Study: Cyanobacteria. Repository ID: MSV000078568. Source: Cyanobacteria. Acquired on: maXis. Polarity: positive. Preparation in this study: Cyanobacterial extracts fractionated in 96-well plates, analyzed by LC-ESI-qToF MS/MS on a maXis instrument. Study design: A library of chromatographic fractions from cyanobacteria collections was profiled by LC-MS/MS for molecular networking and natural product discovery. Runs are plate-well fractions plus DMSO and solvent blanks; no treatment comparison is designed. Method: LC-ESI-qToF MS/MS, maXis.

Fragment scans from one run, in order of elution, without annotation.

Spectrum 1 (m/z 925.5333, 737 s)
227.0629=56;533.5132=27;537.4760=25;539.4963=35;542.4853=63;551.5013=26;561.5151=27;592.5507=100;593.5512=64;628.5616=34;631.5545=27;679.6298=41;907.9725=31;908.9675=27;921.0070=37;922.0148=97;922.4449=30;923.0131=39

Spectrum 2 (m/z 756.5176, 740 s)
119.0271=43;243.2193=39;244.0551=43;277.2588=43;291.2900=41;301.2913=39;365.1024=50;369.4131=45;431.4871=43;494.7962=100;681.7830=44;685.7749=60;686.7922=43;711.7334=45;723.9045=41;728.3748=40;731.7901=45;754.0548=47

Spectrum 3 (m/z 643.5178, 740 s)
124.1078=9;177.0265=9;250.9539=9;260.2976=10;287.2967=11;289.3181=100;290.3228=25;329.3674=44;330.3707=21;357.4150=13;358.4180=16;599.8456=14;640.7523=14;640.9307=13;641.2605=26;641.6525=9;641.7297=16;641.7659=13

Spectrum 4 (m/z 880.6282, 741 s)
136.1167=11;146.1436=8;215.0752=6;217.0731=7;217.2086=9;219.0771=6;245.1151=8;494.7956=7;606.2103=6;636.9416=12;637.0021=6;637.9597=13;638.9550=7;664.9918=9;681.2014=5;877.0319=5;878.0378=8;879.0556=100

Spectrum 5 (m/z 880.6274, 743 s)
159.0428=4;215.0760=10;216.0945=5;217.0255=6;217.2151=6;227.0564=9;271.1119=4;364.4336=4;488.7394=4;541.1522=5;636.9493=22;637.9443=8;664.9990=7;749.3415=5;834.7255=5;877.7964=6;878.0427=9;879.0595=100

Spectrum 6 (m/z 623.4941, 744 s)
135.1172=50;215.2698=54;217.0293=58;227.0567=60;285.0461=52;335.3637=52;355.0559=49;359.1108=49;373.3765=48;395.3812=65;421.0877=85;520.8314=59;561.8089=52;604.8978=52;620.7115=69;621.1969=100;621.7274=49;621.7763=79

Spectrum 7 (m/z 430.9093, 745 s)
153.1246=7;159.0393=20;165.1763=6;191.1937=6;205.2234=6;212.2085=5;227.0614=100;229.0680=5;295.0903=5;313.9756=6;363.1039=9;364.0924=5;385.6928=5;388.1361=6;415.4602=5;429.3697=5

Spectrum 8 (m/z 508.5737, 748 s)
189.1115=49;227.0069=59;242.9811=41;306.9780=42;348.8368=40;363.0300=40;371.2550=100;410.4106=42;439.2631=55;465.4033=46;466.5290=68;475.1318=55;492.6573=45;501.0020=58;501.4655=49;505.4323=70;505.4870=52;506.2174=40

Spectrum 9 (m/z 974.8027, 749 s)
157.0260=10;158.0553=11;159.0007=13;227.0067=100;272.2449=10;295.0116=33;351.2498=11;363.0150=17;431.0178=23;567.0278=10;703.0404=22;705.0349=17;771.0345=15;839.0370=17;840.0697=18;910.0586=10;962.1069=10;972.9268=13

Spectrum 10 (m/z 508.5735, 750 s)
215.8556=3;226.9575=6;256.2633=10;256.3056=5;284.1433=3;284.2957=4;284.3380=3;295.1538=3;297.1093=3;326.3419=3;352.3662=3;371.1602=4;454.8535=3;493.5670=3;504.1278=3;505.3528=3;506.5555=5;508.5795=100

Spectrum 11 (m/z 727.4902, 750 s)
176.1060=6;242.9268=7;354.8961=6;362.9256=6;430.9170=8;446.8797=6;447.8971=6;497.0305=6;584.6066=11;629.2814=6;685.4363=100;686.4358=51;687.4438=11;724.5284=6;724.6998=7;724.7360=8;725.6720=7;725.7717=6
